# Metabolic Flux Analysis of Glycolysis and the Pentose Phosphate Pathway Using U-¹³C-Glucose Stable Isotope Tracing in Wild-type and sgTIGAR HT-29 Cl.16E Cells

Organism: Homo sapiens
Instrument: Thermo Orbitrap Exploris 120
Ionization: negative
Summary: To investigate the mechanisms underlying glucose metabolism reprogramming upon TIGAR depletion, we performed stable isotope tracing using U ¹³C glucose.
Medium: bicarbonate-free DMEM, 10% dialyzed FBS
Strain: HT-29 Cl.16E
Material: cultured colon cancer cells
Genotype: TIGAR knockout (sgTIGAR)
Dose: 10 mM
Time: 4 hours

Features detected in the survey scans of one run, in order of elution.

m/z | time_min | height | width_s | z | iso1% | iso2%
157.014 | 6.61 | 5.8e5 | 2 | - | - | -
86.033 | 6.61 | 5.7e5 | 6 | - | - | -
178.026 | 6.61 | 5.0e5 | 8 | - | - | -
409.015 | 6.61 | 4.7e5 | 5 | - | - | -
556.130 | 6.61 | 3.7e5 | 3 | 1 | 40 | -
559.040 | 6.61 | 3.7e5 | 4 | - | - | -
89.015 | 6.61 | 3.4e5 | 9 | - | - | -
403.998 | 6.61 | 2.4e5 | 4 | - | - | -
235.974 | 6.61 | 2.2e5 | 8 | - | - | -
135.021 | 6.62 | 7.0e5 | 6 | - | - | -
560.546 | 6.62 | 6.5e5 | 4 | 2 | 88 | -
560.044 | 6.62 | 2.6e5 | 4 | - | - | -
868.628 | 6.62 | 2.4e5 | 3 | - | - | -
74.025 | 6.62 | 1.9e5 | 2 | - | - | -
307.070 | 6.62 | 1.7e6 | 4 | - | - | -
131.026 | 6.62 | 4.2e5 | 8 | - | - | -
283.264 | 6.62 | 4.0e5 | 3 | - | - | -
130.023 | 6.62 | 3.5e5 | 9 | - | - | -
562.552 | 6.62 | 3.4e5 | 4 | 2 | 73 | -
133.005 | 6.62 | 2.9e5 | 8 | - | - | -
133.033 | 6.62 | 2.7e5 | 8 | - | - | -
341.059 | 6.62 | 2.6e5 | 3 | - | - | -
864.115 | 6.62 | 2.2e5 | 4 | 2 | 72 | -
326.043 | 6.62 | 2.0e5 | 4 | - | - | -
821.581 | 6.62 | 1.7e5 | 1 | - | - | -
561.549 | 6.63 | 6.8e5 | 4 | 2 | 57 | -
177.023 | 6.63 | 5.6e5 | 6 | - | - | -
317.063 | 6.63 | 4.5e5 | 3 | 2 | 45 | -
558.539 | 6.63 | 3.4e5 | 4 | 1 | 51 | -
866.622 | 6.63 | 3.1e5 | 3 | 2 | 68 | -
277.106 | 6.63 | 1.9e5 | 4 | - | - | -
143.046 | 6.63 | 1.1e6 | 4 | - | - | -
201.071 | 6.63 | 7.2e5 | 4 | - | - | -
297.067 | 6.63 | 5.8e5 | 5 | 2 | 37 | -
276.102 | 6.63 | 4.6e5 | 4 | - | - | -
309.077 | 6.63 | 3.4e5 | 4 | 2 | 34 | -
298.070 | 6.63 | 2.6e5 | 5 | - | - | -
288.066 | 6.63 | 2.4e5 | 3 | - | - | -
411.022 | 6.63 | 2.3e5 | 5 | - | - | -
362.994 | 6.63 | 2.1e5 | 2 | - | - | -
88.040 | 6.63 | 1.8e5 | 8 | - | - | -
254.078 | 6.64 | 1.6e6 | 4 | 1 | 14 | 21
203.087 | 6.64 | 1.2e6 | 4 | - | - | -
128.035 | 6.64 | 1.2e6 | 5 | - | - | -
296.063 | 6.64 | 1.1e6 | 4 | 2 | 30 | -
308.073 | 6.64 | 1.0e6 | 3 | 2 | 39 | -
308.083 | 6.64 | 9.9e5 | 4 | 1 | 27 | -
310.090 | 6.64 | 4.4e5 | 2 | 1 | 33 | -
210.088 | 6.64 | 4.1e5 | 2 | - | - | -
482.102 | 6.64 | 3.8e5 | 4 | - | - | -
179.046 | 6.64 | 3.6e5 | 3 | - | - | -
176.019 | 6.64 | 3.0e5 | 9 | - | - | -
869.630 | 6.64 | 2.1e5 | 4 | - | - | -
152.787 | 6.64 | 2.1e5 | 3 | 2 | 34 | -
130.042 | 6.64 | 2.0e5 | 3 | - | - | -
374.978 | 6.64 | 2.0e5 | 1 | - | - | -
316.060 | 6.64 | 5.6e5 | 4 | 2 | 46 | -
307.572 | 6.64 | 5.5e5 | 3 | - | - | -
130.999 | 6.64 | 5.0e5 | 9 | - | - | -
286.050 | 6.64 | 3.0e5 | 2 | - | - | -
209.155 | 6.64 | 2.3e5 | 3 | - | - | -
342.062 | 6.64 | 2.2e5 | 4 | - | - | -
641.091 | 6.64 | 1.8e5 | 61 | - | - | -
670.069 | 6.64 | 1.8e5 | 3 | - | - | -
281.037 | 6.65 | 7.3e5 | 5 | - | - | -
649.101 | 6.65 | 4.2e5 | 6 | 1 | 30 | -
298.572 | 6.65 | 2.0e5 | 2 | 2 | 63 | -
619.159 | 6.65 | 2.6e5 | 3 | 1 | 50 | -
309.584 | 6.65 | 2.3e5 | 4 | - | - | -
95.025 | 6.66 | 3.3e5 | 3 | - | - | -
87.009 | 6.66 | 1.1e6 | 5 | - | - | -
85.029 | 6.66 | 4.7e5 | 9 | - | - | -
90.019 | 6.66 | 2.9e5 | 4 | - | - | -
651.108 | 6.66 | 1.9e5 | 6 | 1 | 51 | -
87.036 | 6.66 | 1.8e5 | 8 | - | - | -
335.030 | 6.66 | 1.8e5 | 3 | - | - | -
255.975 | 6.67 | 1.7e5 | 2 | - | - | -
637.141 | 6.67 | 9.7e5 | 7 | 1 | 46 | 22
333.029 | 6.67 | 7.5e5 | 2 | 2 | 22 | -
120.032 | 6.67 | 2.5e5 | 192 | - | - | -
70.348 | 6.67 | 2.0e5 | 7 | - | - | -
96.009 | 6.67 | 1.7e5 | 6 | - | - | -
193.032 | 6.67 | 1.7e5 | 2 | - | - | -
667.064 | 6.68 | 1.8e6 | 3 | 1 | 27 | 36
141.017 | 6.68 | 9.5e5 | 1 | - | - | -
334.026 | 6.68 | 3.6e5 | 3 | 2 | 28 | -
293.997 | 6.68 | 1.9e5 | 4 | - | - | -
88.040 | 6.68 | 1.7e5 | 41 | - | - | -
337.040 | 6.68 | 1.9e5 | 3 | - | - | -
671.080 | 6.69 | 3.4e5 | 4 | 1 | 51 | 56
334.032 | 6.69 | 3.2e5 | 3 | 2 | 27 | -
361.996 | 6.69 | 2.8e5 | 3 | - | - | -
671.064 | 6.69 | 2.5e5 | 4 | 1 | 54 | -
657.116 | 6.69 | 6.8e5 | 4 | 1 | 36 | -
689.046 | 6.69 | 2.2e5 | 3 | 1 | 30 | 33
168.989 | 6.70 | 7.1e5 | 8 | - | - | -
655.109 | 6.70 | 1.2e6 | 4 | 1 | 35 | -
175.016 | 6.70 | 8.2e5 | 1 | - | - | -
659.123 | 6.70 | 2.8e5 | 3 | 1 | 45 | 25
141.017 | 6.70 | 1.3e6 | 1 | - | - | -
442.017 | 6.70 | 6.2e5 | 4 | - | - | -
677.090 | 6.70 | 5.3e5 | 3 | 1 | 32 | -
679.098 | 6.70 | 3.4e5 | 3 | 1 | 34 | 33
236.988 | 6.70 | 2.2e5 | 5 | - | - | -
135.021 | 6.71 | 6.6e5 | 2 | - | - | -
447.034 | 6.71 | 5.2e5 | 5 | 1 | 42 | 18
136.024 | 6.71 | 4.9e5 | 9 | - | - | -
189.040 | 6.72 | 2.9e5 | 3 | - | - | -
135.021 | 6.72 | 6.6e5 | 2 | - | - | -
146.966 | 6.75 | 6.7e5 | 4 | - | - | -
195.906 | 6.75 | 2.7e5 | 5 | 1 | 12 | -
272.883 | 6.75 | 3.0e5 | 4 | - | - | -
112.012 | 6.76 | 6.2e5 | 1 | - | - | -
194.906 | 6.76 | 1.9e6 | 4 | - | - | -
141.017 | 6.77 | 1.6e6 | 5 | - | - | -
116.929 | 6.77 | 7.8e5 | 5 | - | - | -
135.021 | 6.77 | 6.2e5 | 3 | - | - | -
452.083 | 6.78 | 1.3e6 | 4 | 1 | 16 | -
173.009 | 6.78 | 4.1e5 | 1 | - | - | -
112.012 | 6.78 | 1.9e6 | 1 | - | - | -
474.064 | 6.78 | 2.9e5 | 4 | - | - | -
194.030 | 6.79 | 1.6e6 | 2 | - | - | -
115.022 | 6.79 | 1.0e6 | 2 | - | - | -
78.959 | 6.79 | 4.3e5 | 8 | - | - | -
290.968 | 6.79 | 8.5e5 | 3 | 1 | 7 | -
118.041 | 6.79 | 2.7e5 | 2 | - | - | -
197.040 | 6.79 | 8.9e5 | 4 | 1 | 6 | -
116.929 | 6.79 | 6.6e5 | 2 | - | - | -
295.984 | 6.79 | 4.0e5 | 3 | - | - | -
323.029 | 6.79 | 3.0e5 | 3 | - | - | -
312.950 | 6.79 | 2.7e5 | 3 | - | - | -
86.033 | 6.79 | 2.4e5 | 4 | - | - | -
112.052 | 6.80 | 5.7e5 | 3 | - | - | -
644.987 | 6.80 | 2.5e5 | 5 | - | - | -
88.012 | 6.80 | 2.5e5 | 4 | - | - | -
85.029 | 6.80 | 2.4e5 | 5 | - | - | -
656.010 | 6.80 | 2.3e5 | 5 | - | - | -
130.999 | 6.80 | 1.7e5 | 4 | - | - | -
114.019 | 6.80 | 1.3e6 | 3 | - | - | -
612.046 | 6.80 | 1.2e6 | 4 | 1 | 27 | 25
584.044 | 6.80 | 1.0e6 | 3 | - | - | -
408.012 | 6.80 | 8.3e5 | 4 | 1 | 26 | 24
175.016 | 6.80 | 6.6e5 | 2 | - | - | -
173.009 | 6.80 | 6.0e5 | 2 | - | - | -
134.895 | 6.80 | 4.3e5 | 8 | - | - | -
177.023 | 6.80 | 2.6e5 | 2 | - | - | -
89.043 | 6.80 | 1.9e5 | 4 | - | - | -
131.026 | 6.80 | 1.8e5 | 4 | - | - | -
115.022 | 6.81 | 1.0e6 | 2 | - | - | -
589.061 | 6.81 | 8.0e5 | 3 | - | - | -
297.000 | 6.81 | 7.8e5 | 3 | 1 | 17 | -
650.993 | 6.81 | 5.1e5 | 5 | 1 | 13 | -
622.990 | 6.81 | 3.7e5 | 5 | 1 | 29 | -
118.041 | 6.81 | 3.3e5 | 3 | - | - | -
618.020 | 6.81 | 3.3e5 | 4 | - | - | -
620.529 | 6.81 | 2.8e5 | 4 | 2 | 42 | -
631.519 | 6.81 | 2.7e5 | 4 | 2 | 65 | -
129.019 | 6.81 | 2.4e5 | 4 | - | - | -
300.010 | 6.81 | 2.4e5 | 3 | - | - | -
748.971 | 6.81 | 2.3e5 | 4 | - | - | -
88.988 | 6.81 | 2.2e5 | 11 | - | - | -
303.011 | 6.81 | 2.0e5 | 4 | - | - | -
339.047 | 6.81 | 1.8e5 | 4 | - | - | -
615.010 | 6.81 | 1.8e5 | 4 | - | - | -
629.011 | 6.81 | 1.8e6 | 5 | 1 | 13 | 6
294.993 | 6.81 | 7.3e5 | 4 | 1 | 11 | -
634.028 | 6.81 | 7.2e5 | 5 | 1 | 28 | 28
116.026 | 6.81 | 5.3e5 | 4 | - | - | -
87.009 | 6.81 | 4.9e5 | 3 | - | - | -
299.007 | 6.81 | 3.1e5 | 4 | - | - | -
296.004 | 6.81 | 2.6e5 | 4 | - | - | -
178.026 | 6.81 | 2.0e5 | 4 | - | - | -
181.045 | 6.81 | 1.9e5 | 4 | - | - | -
626.001 | 6.81 | 1.9e5 | 3 | - | - | -
639.139 | 6.81 | 1.8e5 | 4 | 1 | 36 | -
293.997 | 6.81 | 1.7e5 | 4 | - | - | -
642.510 | 6.81 | 1.7e5 | 3 | - | - | -
601.009 | 6.82 | 6.7e5 | 5 | - | - | -
203.087 | 6.82 | 2.7e5 | 5 | - | - | -
135.021 | 6.83 | 5.7e5 | 3 | - | - | -
134.895 | 6.83 | 4.8e5 | 5 | - | - | -
732.996 | 6.83 | 2.6e5 | 6 | - | - | -
146.966 | 6.84 | 9.4e5 | 1 | - | - | -
116.929 | 6.84 | 8.4e5 | 2 | - | - | -
112.052 | 6.86 | 5.0e5 | 13 | - | - | -
146.966 | 6.86 | 1.4e6 | 1 | - | - | -
143.991 | 6.86 | 3.9e5 | 2 | - | - | -
116.929 | 6.88 | 7.5e5 | 20 | - | - | -
282.958 | 6.91 | 1.9e5 | 13 | - | - | -
143.991 | 6.92 | 5.7e5 | 3 | - | - | -
143.991 | 6.93 | 6.0e5 | 1 | 1 | 3 | -
387.026 | 6.96 | 2.4e5 | 15 | - | - | -
143.991 | 6.97 | 6.2e5 | 2 | - | - | -
305.023 | 6.99 | 3.1e5 | 43 | - | - | -
78.959 | 6.99 | 1.9e5 | 14 | - | - | -
143.991 | 7.02 | 6.0e5 | 11 | - | - | -
168.989 | 7.04 | 5.6e5 | 11 | - | - | -
168.989 | 7.06 | 6.0e5 | 1 | - | - | -
154.947 | 7.07 | 3.7e5 | 14 | - | - | -
231.063 | 7.08 | 2.8e5 | 10 | 1 | 9 | -
369.198 | 7.09 | 6.4e5 | 6 | 1 | 16 | -
131.083 | 7.09 | 1.6e6 | 8 | 1 | 6 | -
255.108 | 7.09 | 1.5e6 | 10 | - | - | -
258.082 | 7.10 | 1.2e6 | 8 | 1 | 7 | -
419.114 | 7.10 | 3.1e5 | 11 | 1 | 14 | -
277.089 | 7.10 | 1.7e5 | 11 | - | - | -
501.117 | 7.10 | 2.4e5 | 12 | - | - | -
451.201 | 7.10 | 2.2e5 | 6 | - | - | -
533.204 | 7.10 | 2.1e5 | 6 | - | - | -
154.947 | 7.11 | 3.5e5 | 9 | - | - | -
337.111 | 7.11 | 2.9e5 | 11 | - | - | -
156.078 | 7.11 | 2.1e5 | 8 | - | - | -
143.991 | 7.18 | 5.6e5 | 2 | - | - | -
194.906 | 7.19 | 9.8e5 | 8 | - | - | -
116.929 | 7.22 | 6.8e5 | 3 | - | - | -
168.989 | 7.23 | 6.0e5 | 7 | - | - | -
154.947 | 7.24 | 2.9e5 | 2 | - | - | -
194.906 | 7.25 | 9.9e5 | 45 | - | - | -
143.991 | 7.25 | 6.3e5 | 4 | - | - | -
172.958 | 7.26 | 1.9e5 | 1 | - | - | -
143.991 | 7.27 | 6.3e5 | 1 | - | - | -
116.929 | 7.30 | 7.0e5 | 19 | - | - | -
112.052 | 7.30 | 4.6e5 | 2 | - | - | -
143.991 | 7.31 | 6.7e5 | 3 | - | - | -
168.989 | 7.31 | 5.8e5 | 4 | - | - | -
154.947 | 7.33 | 2.7e5 | 5 | - | - | -
143.991 | 7.34 | 6.8e5 | 1 | 1 | 3 | -
143.991 | 7.35 | 6.9e5 | 1 | 1 | 3 | -
168.989 | 7.37 | 6.0e5 | 4 | - | - | -
143.991 | 7.38 | 6.8e5 | 2 | - | - | -
223.020 | 7.39 | 2.4e5 | 101 | - | - | -
116.973 | 7.39 | 2.3e5 | 43 | - | - | -
168.989 | 7.43 | 6.1e5 | 1 | - | - | -
345.015 | 7.43 | 1.8e5 | 23 | - | - | -
154.947 | 7.45 | 2.6e5 | 3 | - | - | -
145.098 | 7.46 | 1.1e6 | 2 | - | - | -
133.014 | 7.49 | 2.8e5 | 4 | - | - | -
240.871 | 7.49 | 1.8e5 | 16 | - | - | -
227.101 | 7.49 | 6.8e5 | 3 | - | - | -
154.947 | 7.49 | 2.5e5 | 2 | - | - | -
227.101 | 7.51 | 8.0e5 | 1 | - | - | -
133.014 | 7.53 | 3.3e5 | 17 | - | - | -
168.989 | 7.53 | 6.7e5 | 7 | - | - | -
146.102 | 7.54 | 2.6e5 | 4 | - | - | -
154.947 | 7.55 | 2.5e5 | 2 | - | - | -
227.101 | 7.55 | 9.0e5 | 3 | 1 | 9 | -
313.186 | 7.55 | 3.4e5 | 9 | 1 | 17 | -
203.057 | 7.57 | 2.3e5 | 13 | 1 | 9 | 32
172.958 | 7.57 | 1.8e5 | 64 | - | - | -
168.989 | 7.57 | 6.4e5 | 3 | - | - | -
154.947 | 7.58 | 2.4e5 | 6 | - | - | -
230.076 | 7.58 | 1.0e6 | 14 | - | - | -
116.929 | 7.58 | 6.1e5 | 4 | - | - | -
131.083 | 7.58 | 5.3e5 | 7 | - | - | -
143.991 | 7.59 | 3.8e5 | 2 | - | - | -
168.989 | 7.61 | 6.9e5 | 4 | - | - | -
131.083 | 7.62 | 5.1e5 | 9 | - | - | -
143.991 | 7.62 | 4.2e5 | 1 | - | - | -
112.052 | 7.64 | 4.8e5 | 26 | - | - | -
168.989 | 7.67 | 6.7e5 | 1 | - | - | -
143.991 | 7.69 | 4.9e5 | 4 | 1 | 4 | -
168.989 | 7.73 | 6.8e5 | 6 | - | - | -
201.026 | 7.74 | 3.5e5 | 11 | - | - | -
143.991 | 7.75 | 5.6e5 | 3 | - | - | -
134.047 | 7.76 | 1.8e5 | 9 | - | - | -
143.991 | 7.77 | 5.5e5 | 2 | - | - | -
112.052 | 7.77 | 4.6e5 | 10 | - | - | -
133.014 | 7.78 | 1.8e5 | 20 | - | - | -
168.989 | 7.80 | 6.9e5 | 1 | - | - | -
116.929 | 7.80 | 6.6e5 | 11 | - | - | -
143.991 | 7.81 | 6.1e5 | 2 | - | - | -
481.977 | 7.81 | 5.5e5 | 35 | 1 | 12 | 4
503.959 | 7.82 | 2.4e5 | 33 | - | - | -
168.989 | 7.83 | 6.7e5 | 2 | - | - | -
154.947 | 7.84 | 2.5e5 | 5 | - | - | -
168.989 | 7.87 | 6.9e5 | 3 | - | - | -
143.991 | 7.87 | 6.4e5 | 2 | - | - | -
143.991 | 7.89 | 6.0e5 | 1 | - | - | -
486.994 | 7.89 | 1.7e5 | 31 | - | - | -
201.026 | 7.90 | 3.8e5 | 17 | - | - | -
116.929 | 7.91 | 6.7e5 | 69 | - | - | -
154.947 | 7.93 | 2.0e5 | 2 | - | - | -
143.991 | 7.94 | 6.3e5 | 3 | - | - | -
168.989 | 7.95 | 7.1e5 | 5 | - | - | -
154.947 | 7.96 | 2.0e5 | 6 | - | - | -
194.906 | 7.98 | 7.1e5 | 17 | - | - | -
119.947 | 7.98 | 2.2e5 | 45 | - | - | -
134.047 | 7.99 | 1.8e5 | 11 | - | - | -
143.991 | 7.99 | 6.4e5 | 3 | 1 | 4 | -
143.991 | 8.02 | 7.2e5 | 1 | - | - | -
168.989 | 8.03 | 7.2e5 | 4 | - | - | -
112.052 | 8.08 | 4.7e5 | 15 | - | - | -
154.947 | 8.08 | 1.8e5 | 2 | - | - | -
143.991 | 8.08 | 6.9e5 | 5 | - | - | -
168.989 | 8.11 | 7.4e5 | 5 | - | - | -
201.026 | 8.12 | 3.3e5 | 6 | - | - | -
410.987 | 8.12 | 3.2e5 | 67 | - | - | -
154.947 | 8.12 | 1.9e5 | 27 | - | - | -
143.991 | 8.15 | 6.1e5 | 1 | - | - | -
143.991 | 8.17 | 6.8e5 | 3 | - | - | -
116.972 | 8.17 | 2.4e5 | 2 | - | - | -
201.025 | 8.20 | 3.0e5 | 4 | - | - | -
116.972 | 8.21 | 2.3e5 | 3 | - | - | -
168.989 | 8.21 | 7.4e5 | 5 | - | - | -
143.991 | 8.24 | 6.6e5 | 2 | - | - | -
194.906 | 8.26 | 5.7e5 | 4 | - | - | -
201.025 | 8.27 | 3.1e5 | 2 | - | - | -
141.017 | 8.28 | 1.8e6 | 9 | - | - | -
168.989 | 8.28 | 7.9e5 | 6 | - | - | -
101.061 | 8.30 | 1.8e5 | 36 | - | - | -
112.052 | 8.31 | 4.7e5 | 2 | - | - | -
194.906 | 8.32 | 5.3e5 | 3 | - | - | -
328.984 | 8.33 | 2.9e5 | 78 | - | - | -
168.989 | 8.34 | 7.8e5 | 2 | - | - | -
143.991 | 8.35 | 6.6e5 | 1 | - | - | -
168.989 | 8.36 | 8.1e5 | 4 | - | - | -
143.991 | 8.36 | 6.2e5 | 1 | - | - | -
194.906 | 8.37 | 4.9e5 | 2 | - | - | -
143.991 | 8.40 | 6.4e5 | 2 | - | - | -
143.991 | 8.42 | 6.0e5 | 4 | - | - | -
112.052 | 8.42 | 4.4e5 | 4 | - | - | -
112.052 | 8.44 | 4.3e5 | 1 | - | - | -
101.061 | 8.46 | 1.8e5 | 6 | - | - | -
194.906 | 8.46 | 4.5e5 | 7 | - | - | -
141.017 | 8.48 | 1.7e6 | 61 | - | - | -
143.991 | 8.49 | 5.7e5 | 2 | - | - | -
101.061 | 8.49 | 1.7e5 | 4 | - | - | -
143.991 | 8.51 | 5.4e5 | 2 | - | - | -
101.061 | 8.56 | 1.8e5 | 3 | - | - | -
194.906 | 8.56 | 4.3e5 | 6 | - | - | -
134.047 | 8.56 | 1.8e5 | 47 | - | - | -
112.052 | 8.59 | 4.5e5 | 9 | - | - | -
246.981 | 8.61 | 3.7e5 | 97 | - | - | -
112.052 | 8.61 | 4.8e5 | 3 | - | - | -
85.004 | 8.63 | 2.0e5 | 11 | - | - | -
101.061 | 8.64 | 2.1e5 | 9 | - | - | -
194.906 | 8.65 | 4.0e5 | 11 | - | - | -
112.052 | 8.66 | 4.4e5 | 4 | - | - | -
73.030 | 8.71 | 1.8e5 | 6 | - | - | -
143.991 | 8.72 | 4.2e5 | 2 | - | - | -
119.947 | 8.72 | 3.8e5 | 6 | - | - | -
154.947 | 8.72 | 2.0e5 | 16 | - | - | -
112.052 | 8.75 | 4.7e5 | 4 | - | - | -
143.991 | 8.75 | 4.1e5 | 26 | - | - | -
73.030 | 8.75 | 2.0e5 | 4 | - | - | -
331.959 | 8.76 | 2.5e5 | 88 | - | - | -
101.061 | 8.76 | 2.1e5 | 2 | - | - | -
85.004 | 8.78 | 2.3e5 | 25 | - | - | -
112.052 | 8.78 | 4.6e5 | 5 | - | - | -
204.971 | 8.82 | 1.8e5 | 47 | - | - | -
154.947 | 8.82 | 1.9e5 | 2 | - | - | -
119.947 | 8.84 | 4.0e5 | 2 | - | - | -
154.947 | 8.84 | 2.0e5 | 5 | - | - | -
101.061 | 8.86 | 2.2e5 | 6 | - | - | -
194.906 | 8.87 | 3.2e5 | 3 | - | - | -
168.989 | 8.91 | 1.2e6 | 37 | - | - | -
172.958 | 8.91 | 1.9e5 | 8 | - | - | -
112.052 | 8.91 | 4.6e5 | 3 | - | - | -
194.906 | 8.92 | 3.1e5 | 36 | - | - | -
112.052 | 8.93 | 4.6e5 | 3 | - | - | -
154.947 | 8.94 | 2.1e5 | 3 | - | - | -
101.061 | 8.95 | 2.1e5 | 2 | - | - | -
119.947 | 8.97 | 4.3e5 | 5 | - | - | -
101.061 | 8.97 | 2.1e5 | 1 | - | - | -
112.052 | 9.01 | 4.4e5 | 4 | - | - | -
119.947 | 9.01 | 4.3e5 | 4 | - | - | -
172.958 | 9.01 | 1.8e5 | 8 | - | - | -
94.981 | 9.03 | 1.8e5 | 6 | - | - | -
120.032 | 9.06 | 1.7e5 | 9 | - | - | -
154.947 | 9.08 | 2.2e5 | 8 | - | - | -
101.061 | 9.09 | 2.2e5 | 3 | - | - | -
112.052 | 9.09 | 4.3e5 | 1 | - | - | -
281.249 | 9.09 | 2.7e5 | 62 | - | - | -
172.958 | 9.10 | 1.9e5 | 5 | - | - | -
168.989 | 9.12 | 1.1e6 | 7 | - | - | -
73.030 | 9.12 | 2.1e5 | 8 | - | - | -
119.947 | 9.12 | 4.5e5 | 3 | - | - | -
112.052 | 9.13 | 4.3e5 | 5 | - | - | -
253.217 | 9.13 | 2.3e5 | 54 | - | - | -
119.947 | 9.14 | 4.6e5 | 1 | - | - | -
168.989 | 9.15 | 1.2e6 | 4 | - | - | -
154.947 | 9.15 | 2.3e5 | 4 | - | - | -
101.061 | 9.15 | 2.4e5 | 5 | 1 | 6 | -
119.947 | 9.18 | 4.5e5 | 2 | - | - | -
94.981 | 9.18 | 2.1e5 | 7 | - | - | -
172.958 | 9.20 | 1.9e5 | 2 | - | - | -
119.947 | 9.21 | 4.2e5 | 2 | - | - | -
101.061 | 9.21 | 2.1e5 | 3 | - | - | -
94.981 | 9.22 | 1.9e5 | 5 | - | - | -
112.052 | 9.23 | 4.2e5 | 5 | - | - | -
101.061 | 9.23 | 2.4e5 | 3 | 1 | 8 | -
168.989 | 9.23 | 1.1e6 | 3 | - | - | -
154.947 | 9.24 | 2.4e5 | 1 | - | - | -
172.958 | 9.25 | 1.9e5 | 3 | - | - | -
119.947 | 9.25 | 4.7e5 | 2 | - | - | -
134.895 | 9.26 | 2.5e5 | 33 | - | - | -
154.947 | 9.27 | 2.3e5 | 2 | - | - | -
121.944 | 9.28 | 1.7e5 | 16 | - | - | -
134.895 | 9.29 | 2.3e5 | 14 | - | - | -
112.052 | 9.29 | 4.2e5 | 4 | - | - | -
